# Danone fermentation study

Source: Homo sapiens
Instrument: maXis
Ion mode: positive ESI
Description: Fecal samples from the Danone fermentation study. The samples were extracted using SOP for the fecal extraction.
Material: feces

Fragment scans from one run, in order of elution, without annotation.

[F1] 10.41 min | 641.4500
{"ions": [[101.071, 32], [149.123, 19], [149.137, 19], [158.965, 22], [203.126, 22], [226.951, 26], [231.001, 19], [233.074, 80], [283.265, 19], [302.178, 19], [305.884, 20], [325.204, 26], [333.199, 24], [437.873, 20], [446.442, 20], [571.022, 21], [576.516, 25], [617.927, 27], [622.745, 24], [638.564, 41], [639.767, 20], [641.448, 100]]}

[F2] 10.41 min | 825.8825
{"ions": [[175.035, 4], [184.885, 6], [226.951, 26], [699.490, 4], [785.229, 5], [802.889, 97], [803.222, 100], [803.558, 63], [803.900, 41], [804.225, 7], [804.557, 6], [805.021, 5], [811.041, 5], [821.556, 9], [821.878, 20], [822.217, 29], [822.555, 12], [822.583, 12], [822.657, 6], [823.542, 10], [823.597, 5], [823.652, 9]]}

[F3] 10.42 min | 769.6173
{"ions": [[90.975, 2], [101.071, 3], [117.089, 1], [158.962, 5], [207.098, 1], [226.951, 16], [227.956, 1], [362.928, 5], [430.910, 7], [481.353, 1], [498.899, 6], [546.516, 2], [630.549, 2], [631.523, 3], [634.871, 1], [701.518, 2], [754.334, 1], [766.673, 3], [767.436, 1], [767.516, 3], [767.613, 5], [769.615, 100]]}

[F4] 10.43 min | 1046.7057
{"ions": [[87.045, 4], [158.964, 6], [203.128, 3], [226.953, 13], [268.958, 3], [362.929, 5], [430.915, 9], [595.845, 2], [640.850, 3], [702.269, 3], [770.860, 5], [777.412, 3], [903.299, 3], [906.835, 3], [1017.677, 5], [1023.697, 5], [1024.216, 6], [1024.728, 5], [1043.797, 3], [1044.233, 6], [1044.748, 5], [1046.702, 100]]}

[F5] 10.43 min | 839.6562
{"ions": [[158.964, 8], [226.951, 66], [228.957, 6], [294.943, 9], [356.271, 6], [362.920, 23], [419.262, 6], [430.915, 11], [501.280, 6], [566.881, 16], [567.890, 7], [613.775, 6], [634.884, 13], [702.867, 14], [703.532, 6], [821.894, 14], [835.923, 6], [836.554, 10], [837.489, 6], [837.567, 11], [837.629, 8], [839.654, 100]]}

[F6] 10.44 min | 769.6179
{"ions": [[90.971, 1], [158.964, 4], [160.965, 1], [226.950, 10], [227.954, 1], [362.919, 2], [430.910, 3], [487.295, 1], [498.892, 2], [630.550, 2], [631.548, 2], [634.871, 1], [636.878, 1], [750.202, 1], [757.414, 1], [765.751, 1], [766.557, 1], [766.598, 1], [767.024, 1], [767.528, 2], [767.604, 4], [769.618, 100]]}

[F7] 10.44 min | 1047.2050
{"ions": [[87.044, 4], [203.121, 2], [226.954, 11], [294.934, 4], [341.199, 4], [362.928, 8], [427.273, 2], [448.309, 3], [559.525, 2], [566.882, 3], [839.844, 2], [910.682, 3], [1023.706, 3], [1024.206, 11], [1024.698, 3], [1025.203, 4], [1043.755, 2], [1044.225, 4], [1044.738, 5], [1045.002, 2], [1045.225, 3], [1047.206, 100]]}

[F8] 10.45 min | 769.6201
{"ions": [[101.069, 2], [158.965, 1], [226.952, 9], [294.946, 1], [362.928, 3], [419.251, 1], [430.915, 2], [498.906, 2], [538.626, 1], [566.889, 1], [631.549, 1], [702.506, 1], [706.482, 1], [765.655, 1], [766.604, 2], [766.664, 1], [767.418, 1], [767.534, 1], [767.612, 4], [767.729, 1], [768.039, 1], [769.619, 100]]}

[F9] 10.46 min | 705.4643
{"ions": [[87.041, 4], [90.977, 4], [158.965, 4], [226.951, 33], [233.177, 3], [240.172, 3], [362.925, 9], [365.136, 16], [366.137, 5], [419.269, 4], [430.916, 19], [498.890, 6], [669.425, 4], [686.456, 3], [690.132, 3], [702.499, 4], [703.023, 5], [703.541, 6], [703.816, 9], [705.468, 100]]}

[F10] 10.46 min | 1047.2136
{"ions": [[226.951, 11], [244.135, 2], [430.907, 3], [480.796, 2], [641.448, 2], [643.494, 2], [703.502, 2], [839.496, 2], [909.627, 3], [995.706, 2], [1022.066, 2], [1023.705, 4], [1024.197, 3], [1024.716, 3], [1025.199, 2], [1043.838, 3], [1044.229, 2], [1044.676, 2], [1044.723, 4], [1045.025, 2], [1045.245, 4], [1047.209, 100]]}

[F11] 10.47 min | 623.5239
{"ions": [[183.058, 3], [216.924, 8], [226.953, 5], [226.971, 5], [283.276, 4], [311.296, 3], [352.898, 7], [362.925, 4], [365.144, 4], [420.794, 3], [498.891, 3], [530.943, 4], [531.271, 3], [559.515, 9], [559.551, 8], [619.359, 3], [620.362, 12], [620.450, 12], [621.411, 16], [621.458, 9], [621.543, 47], [623.523, 100]]}

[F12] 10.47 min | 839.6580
{"ions": [[90.979, 4], [158.965, 10], [173.083, 4], [226.951, 43], [362.930, 13], [430.886, 7], [566.888, 15], [576.495, 3], [634.870, 6], [701.507, 10], [702.426, 3], [702.508, 7], [702.882, 5], [770.618, 3], [812.896, 6], [821.889, 4], [822.211, 6], [836.081, 5], [837.493, 11], [837.592, 6], [837.647, 9], [839.661, 100]]}

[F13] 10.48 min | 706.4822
{"ions": [[81.030, 2], [101.093, 1], [117.091, 2], [200.125, 2], [203.130, 2], [226.952, 7], [362.927, 3], [365.132, 7], [366.139, 3], [430.917, 5], [503.319, 2], [566.889, 2], [703.539, 2], [703.601, 2], [703.821, 1], [704.012, 1], [704.155, 3], [704.486, 7], [704.833, 2], [704.970, 3], [706.481, 100]]}

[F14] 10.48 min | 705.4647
{"ions": [[87.043, 4], [158.962, 7], [226.951, 36], [329.207, 3], [362.922, 8], [365.138, 5], [366.133, 5], [387.233, 2], [417.235, 3], [430.912, 21], [498.907, 2], [566.889, 4], [634.884, 3], [676.359, 2], [681.950, 3], [683.530, 2], [690.143, 3], [690.465, 2], [702.522, 4], [703.499, 5], [703.806, 3], [705.467, 100]]}

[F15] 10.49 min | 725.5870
{"ions": [[139.074, 3], [226.948, 6], [337.105, 3], [352.897, 3], [685.432, 58], [686.441, 24], [687.451, 7], [705.461, 10], [705.797, 17], [706.146, 13], [706.479, 13], [706.825, 10], [707.164, 7], [722.629, 3], [723.577, 10], [724.010, 4], [725.588, 100]]}

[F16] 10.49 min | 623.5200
{"ions": [[114.098, 3], [146.997, 4], [158.965, 8], [216.924, 4], [226.950, 12], [289.127, 4], [311.279, 4], [352.905, 3], [352.924, 3], [362.923, 5], [381.062, 3], [445.428, 4], [484.919, 3], [532.927, 3], [559.511, 7], [607.887, 4], [608.291, 3], [620.382, 8], [620.440, 10], [621.373, 7], [621.541, 45], [623.522, 100]]}

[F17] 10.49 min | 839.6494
{"ions": [[158.963, 5], [226.951, 38], [230.990, 3], [243.932, 3], [294.939, 5], [362.926, 11], [430.917, 14], [498.908, 4], [566.889, 9], [567.889, 3], [634.873, 6], [701.513, 7], [702.523, 3], [707.577, 3], [821.876, 4], [837.091, 4], [837.384, 3], [837.467, 4], [837.511, 4], [837.612, 4], [837.668, 5], [839.657, 100]]}

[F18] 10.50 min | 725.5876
{"ions": [[337.103, 2], [420.883, 2], [685.359, 3], [685.439, 46], [686.436, 18], [687.437, 2], [705.467, 5], [705.810, 7], [706.144, 20], [706.480, 15], [706.816, 10], [707.154, 2], [707.470, 2], [719.517, 2], [722.503, 4], [722.570, 2], [722.603, 3], [723.496, 3], [723.578, 9], [723.996, 4], [725.591, 100]]}

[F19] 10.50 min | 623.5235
{"ions": [[120.984, 2], [209.091, 3], [226.915, 3], [226.950, 4], [311.112, 3], [340.353, 4], [345.314, 3], [362.920, 5], [416.044, 3], [552.221, 3], [559.518, 5], [608.419, 5], [608.668, 3], [619.919, 3], [620.373, 11], [620.469, 6], [620.940, 3], [621.383, 7], [621.458, 4], [621.546, 28], [621.929, 4], [623.522, 100]]}

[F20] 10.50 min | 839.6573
{"ions": [[158.965, 12], [226.950, 43], [362.922, 11], [417.249, 5], [430.913, 18], [566.885, 17], [634.879, 11], [701.497, 9], [702.497, 4], [702.857, 7], [769.624, 7], [770.842, 4], [821.569, 6], [822.225, 3], [822.559, 4], [826.557, 6], [835.623, 4], [836.621, 3], [836.656, 4], [837.049, 5], [837.577, 9], [839.659, 100]]}

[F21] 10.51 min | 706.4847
{"ions": [[90.977, 2], [158.961, 3], [175.137, 1], [226.952, 6], [247.834, 1], [294.936, 2], [362.929, 1], [365.133, 5], [366.140, 1], [430.914, 8], [447.293, 1], [498.900, 1], [703.154, 1], [703.475, 1], [703.556, 1], [703.816, 1], [704.157, 3], [704.474, 3], [704.564, 1], [704.818, 2], [704.972, 2], [706.483, 100]]}

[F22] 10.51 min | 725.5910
{"ions": [[132.995, 1], [226.954, 1], [535.104, 1], [683.284, 1], [685.364, 1], [685.440, 24], [686.444, 9], [687.434, 2], [705.469, 5], [705.799, 5], [705.915, 1], [706.149, 12], [706.483, 6], [706.812, 4], [707.158, 2], [707.184, 2], [722.459, 1], [722.563, 1], [722.628, 2], [723.578, 3], [724.005, 2], [725.591, 100]]}

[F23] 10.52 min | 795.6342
{"ions": [[81.031, 12], [136.111, 9], [175.132, 7], [226.953, 8], [305.876, 6], [380.773, 5], [389.251, 6], [485.296, 6], [496.335, 11], [545.381, 6], [583.398, 5], [641.431, 6], [699.981, 5], [747.488, 7], [792.032, 7], [792.544, 6], [793.194, 6], [793.440, 12], [793.493, 31], [793.556, 6], [793.615, 10], [795.632, 100]]}

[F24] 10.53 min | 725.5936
{"ions": [[226.951, 1], [430.915, 1], [469.344, 1], [685.340, 1], [685.437, 16], [686.443, 7], [687.433, 2], [698.683, 1], [705.463, 3], [705.802, 2], [706.150, 10], [706.484, 8], [706.817, 3], [707.147, 2], [721.595, 1], [722.505, 2], [722.596, 1], [723.498, 1], [723.580, 4], [723.736, 1], [723.992, 2], [725.593, 100]]}

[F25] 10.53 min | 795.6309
{"ions": [[117.091, 5], [158.965, 5], [162.996, 5], [226.952, 12], [267.179, 5], [322.224, 5], [409.269, 8], [485.290, 5], [496.346, 7], [525.856, 6], [554.378, 7], [554.876, 8], [560.524, 5], [737.518, 5], [747.482, 7], [791.531, 6], [792.034, 6], [792.529, 6], [793.490, 34], [793.584, 8], [793.625, 6], [795.634, 100]]}

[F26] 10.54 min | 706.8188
{"ions": [[87.043, 2], [158.963, 2], [226.951, 10], [227.956, 2], [302.210, 2], [362.923, 4], [365.136, 8], [366.145, 2], [383.269, 2], [419.260, 2], [430.911, 4], [668.384, 2], [686.457, 2], [703.515, 2], [703.564, 2], [703.809, 2], [704.159, 3], [704.480, 3], [704.518, 3], [704.829, 3], [704.963, 3], [706.820, 100]]}

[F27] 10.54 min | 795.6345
{"ions": [[115.073, 4], [226.950, 8], [305.873, 5], [352.892, 5], [389.250, 4], [409.271, 5], [438.294, 7], [438.792, 5], [447.299, 6], [467.320, 4], [485.289, 6], [496.825, 4], [554.871, 6], [706.491, 4], [737.493, 5], [747.498, 6], [792.037, 7], [792.582, 4], [792.647, 5], [793.491, 20], [793.650, 5], [795.633, 100]]}

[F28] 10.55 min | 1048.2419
{"ions": [[90.979, 4], [226.950, 22], [252.863, 2], [365.134, 3], [515.347, 4], [556.891, 3], [861.254, 3], [890.649, 2], [908.667, 5], [910.708, 4], [970.065, 3], [1007.181, 3], [1023.701, 5], [1024.715, 3], [1025.226, 3], [1044.203, 6], [1044.726, 4], [1045.246, 3], [1045.774, 4], [1045.865, 3], [1046.711, 58], [1048.230, 100]]}

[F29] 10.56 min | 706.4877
{"ions": [[81.028, 1], [87.046, 1], [226.950, 9], [228.830, 1], [294.932, 1], [305.876, 1], [362.926, 3], [363.918, 1], [365.132, 8], [366.135, 1], [419.249, 1], [430.915, 5], [434.948, 1], [496.334, 1], [648.453, 1], [686.785, 1], [703.530, 3], [703.580, 1], [704.492, 3], [704.840, 2], [704.964, 2], [706.483, 100]]}

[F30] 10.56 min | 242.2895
{"ions": [[85.101, 100], [86.098, 42], [106.950, 39], [185.062, 36], [198.225, 30], [240.225, 28]]}
